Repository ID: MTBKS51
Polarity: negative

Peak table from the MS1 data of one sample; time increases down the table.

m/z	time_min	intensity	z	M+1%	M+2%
1064.321	4.61	5.1e0	-	-	-
665.131	4.62	3.9e1	-	-	-
631.068	4.62	2.6e1	-	-	-
615.142	4.62	1.8e1	-	-	-
450.091	4.62	9.0e0	-	-	-
666.056	4.63	2.3e1	-	-	-
178.979	4.63	6.1e0	-	-	-
975.380	4.64	3.0e1	-	-	-
690.242	4.64	7.1e0	-	-	-
611.177	4.65	8.1e0	-	-	-
162.981	4.66	9.1e0	-	-	-
307.183	4.67	1.6e1	-	-	-
134.988	4.68	1.3e1	-	-	-
557.157	4.68	8.1e0	-	-	-
620.116	4.70	3.8e1	-	-	-
330.144	4.70	3.0e1	-	-	-
419.131	4.70	2.9e1	-	-	-
992.318	4.70	5.1e0	-	-	-
270.864	4.71	3.0e0	-	-	-
782.297	4.72	2.6e1	-	-	-
399.171	4.73	1.9e1	-	-	-
805.250	4.73	6.1e0	-	-	-
173.078	4.73	5.1e0	-	-	-
162.985	4.74	1.4e1	-	-	-
100.931	4.74	5.8e0	-	-	-
101.025	4.74	1.0e1	-	-	-
471.055	4.74	4.1e0	-	-	-
977.286	4.75	2.1e1	-	-	-
555.225	4.75	1.8e1	-	-	-
127.874	4.75	5.1e0	-	-	-
103.923	4.77	1.1e1	-	-	-
173.868	4.77	8.1e0	-	-	-
632.069	4.78	1.9e1	-	-	-
820.296	4.78	1.7e1	-	-	-
978.297	4.78	1.1e1	-	-	-
134.989	4.78	9.1e0	-	-	-
118.989	4.78	7.1e0	-	-	-
134.871	4.78	5.1e0	-	-	-
719.298	4.79	1.5e1	-	-	-
102.950	4.80	2.0e1	-	-	-
562.065	4.81	2.6e1	-	-	-
585.197	4.82	2.8e1	-	-	-
825.297	4.82	6.1e0	-	-	-
665.174	4.84	4.1e1	2	80	-
754.213	4.84	3.2e1	-	-	-
1376.363	4.84	2.6e1	-	-	-
703.093	4.84	1.2e1	-	-	-
415.215	4.84	9.1e0	-	-	-
784.164	4.84	6.1e0	-	-	-
584.148	4.85	2.2e1	2	41	-
977.299	4.85	9.6e0	-	-	-
913.358	4.85	2.6e1	-	-	-
447.055	4.85	1.2e1	-	-	-
307.172	4.85	1.2e1	-	-	-
195.067	4.88	2.6e1	-	-	-
115.919	4.89	1.6e1	-	-	-
771.029	4.89	1.0e1	-	-	-
807.027	4.90	2.5e1	-	-	-
1807.244	4.90	2.4e1	1	104	-
480.002	4.90	2.2e1	-	-	-
526.011	4.90	1.6e1	-	-	-
1093.316	4.90	1.5e1	-	-	-
749.073	4.90	4.4e1	-	-	-
151.040	4.90	3.0e1	-	-	-
150.032	4.90	2.9e1	-	-	-
651.198	4.90	1.8e1	-	-	-
354.062	4.90	1.6e1	-	-	-
148.016	4.90	1.3e1	-	-	-
1451.148	4.90	1.2e1	-	-	-
195.027	4.90	1.2e1	-	-	-
1466.149	4.91	4.1e1	-	-	-
719.099	4.91	4.0e1	1	42	-
750.058	4.91	3.3e1	-	-	-
727.124	4.91	3.3e1	-	-	-
135.045	4.91	2.9e1	-	-	-
595.126	4.91	2.1e1	-	-	-
710.141	4.91	1.8e1	-	-	-
761.071	4.91	1.1e1	-	-	-
849.985	4.91	8.0e0	-	-	-
203.073	4.92	3.8e1	-	-	-
152.046	4.92	3.6e1	-	-	-
780.055	4.92	3.0e1	1	50	-
742.070	4.92	2.5e1	-	-	-
153.057	4.92	2.4e1	-	-	-
1095.117	4.92	2.1e1	-	-	-
763.044	4.92	1.4e1	-	-	-
917.238	4.93	2.1e1	-	-	-
770.041	4.93	1.9e1	-	-	-
1129.068	4.93	1.9e1	-	-	-
549.130	4.94	2.2e1	-	-	-
831.992	4.94	2.0e1	-	-	-
183.019	4.94	2.0e1	-	-	-
918.209	4.94	1.3e1	-	-	-
263.068	4.94	1.3e1	-	-	-
706.130	4.94	1.2e1	-	-	-
428.974	4.94	1.0e1	-	-	-
764.038	4.95	2.7e1	-	-	-
766.032	4.95	2.6e1	-	-	-
482.991	4.95	1.1e1	-	-	-
539.125	4.95	1.1e1	-	-	-
351.158	4.96	4.4e1	-	-	-
535.156	4.96	9.1e0	-	-	-
518.137	4.97	4.1e1	-	-	-
699.129	4.97	2.8e1	-	-	-
654.183	4.97	2.8e1	-	-	-
617.052	4.97	2.7e1	-	-	-
351.015	4.97	1.6e1	-	-	-
715.095	4.97	1.5e1	-	-	-
143.953	4.98	4.3e1	-	-	-
788.004	4.98	1.7e1	-	-	-
815.011	4.98	1.7e1	-	-	-
765.064	4.98	1.3e1	-	-	-
773.078	4.98	9.1e0	-	-	-
762.045	4.98	7.1e0	-	-	-
465.939	4.99	4.4e1	-	-	-
392.990	4.99	3.9e1	-	-	-
1096.106	4.99	3.2e1	-	-	-
747.061	4.99	2.6e1	-	-	-
429.108	4.99	2.5e1	-	-	-
772.062	4.99	1.8e1	-	-	-
490.962	4.99	1.3e1	-	-	-
1112.094	4.99	9.6e0	-	-	-
1066.123	4.99	7.1e0	-	-	-
193.046	5.00	1.4e1	-	-	-
615.207	5.00	1.4e1	-	-	-
187.940	5.01	3.9e1	-	-	-
534.174	5.01	2.4e1	-	-	-
777.063	5.01	1.9e1	-	-	-
394.006	5.01	1.7e1	-	-	-
178.839	5.01	1.1e1	-	-	-
615.054	5.01	7.1e0	-	-	-
135.049	5.01	2.0e1	-	-	-
751.080	5.01	1.1e1	-	-	-
766.042	5.02	1.9e1	-	-	-
557.239	5.03	1.1e1	-	-	-
824.294	5.04	6.1e0	-	-	-
505.145	5.05	1.2e1	-	-	-
815.225	5.05	9.1e0	-	-	-
537.332	5.06	1.3e1	-	-	-
145.939	5.07	4.1e0	-	-	-
577.162	5.07	3.0e1	-	-	-
520.188	5.07	3.0e1	-	-	-
754.222	5.07	1.9e1	-	-	-
103.921	5.07	9.1e0	-	-	-
100.933	5.07	8.1e0	-	-	-
218.869	5.07	7.8e0	-	-	-
795.272	5.09	1.8e1	1	39	-
805.297	5.09	4.1e0	-	-	-
102.949	5.10	1.9e1	-	-	-
193.054	5.10	1.2e1	-	-	-
183.016	5.11	1.8e1	-	-	-
179.066	5.11	1.5e1	-	-	-
262.969	5.11	8.1e0	-	-	-
134.015	5.11	6.1e0	-	-	-
447.053	5.11	6.1e0	-	-	-
685.230	5.11	6.1e0	-	-	-
118.992	5.12	6.1e0	-	-	-
510.109	5.13	7.5e0	-	-	-
1183.364	5.13	5.1e0	-	-	-
469.113	5.14	1.8e1	-	-	-
189.021	5.14	1.2e1	-	-	-
779.310	5.14	4.1e0	-	-	-
615.205	5.15	1.4e1	-	-	-
114.930	5.16	3.0e0	-	-	-
164.049	5.17	2.1e1	-	-	-
103.924	5.17	9.8e0	-	-	-
102.954	5.19	1.8e1	-	-	-
349.050	5.19	6.1e0	-	-	-
249.129	5.20	1.1e1	-	-	-
183.018	5.21	1.5e1	-	-	-
117.929	5.21	1.1e1	-	-	-
453.097	5.21	6.1e0	-	-	-
731.051	5.22	1.8e1	-	-	-
353.105	5.22	1.2e1	-	-	-
225.114	5.23	5.1e0	-	-	-
547.269	5.24	5.1e0	-	-	-
189.023	5.25	7.1e0	-	-	-
353.018	5.25	6.5e0	-	-	-
121.031	5.26	4.3e1	-	-	-
401.124	5.26	1.1e1	-	-	-
879.230	5.26	3.0e0	-	-	-
533.031	5.27	3.8e1	-	-	-
482.089	5.27	2.2e1	-	-	-
559.016	5.27	2.0e1	-	-	-
609.169	5.27	9.1e0	-	-	-
500.156	5.28	4.4e1	-	-	-
563.006	5.28	3.6e1	-	-	-
542.052	5.28	2.8e1	-	-	-
564.018	5.28	2.7e1	-	-	-
963.161	5.28	2.3e1	-	-	-
753.061	5.28	1.4e1	-	-	-
417.112	5.28	1.1e1	-	-	-
535.032	5.28	7.1e0	-	-	-
978.125	5.29	3.5e1	-	-	-
532.071	5.29	3.2e1	-	-	-
504.057	5.29	1.9e1	-	-	-
119.049	5.29	1.0e1	-	-	-
134.987	5.29	6.1e0	-	-	-
515.006	5.29	4.1e1	-	-	-
789.222	5.29	3.4e1	-	-	-
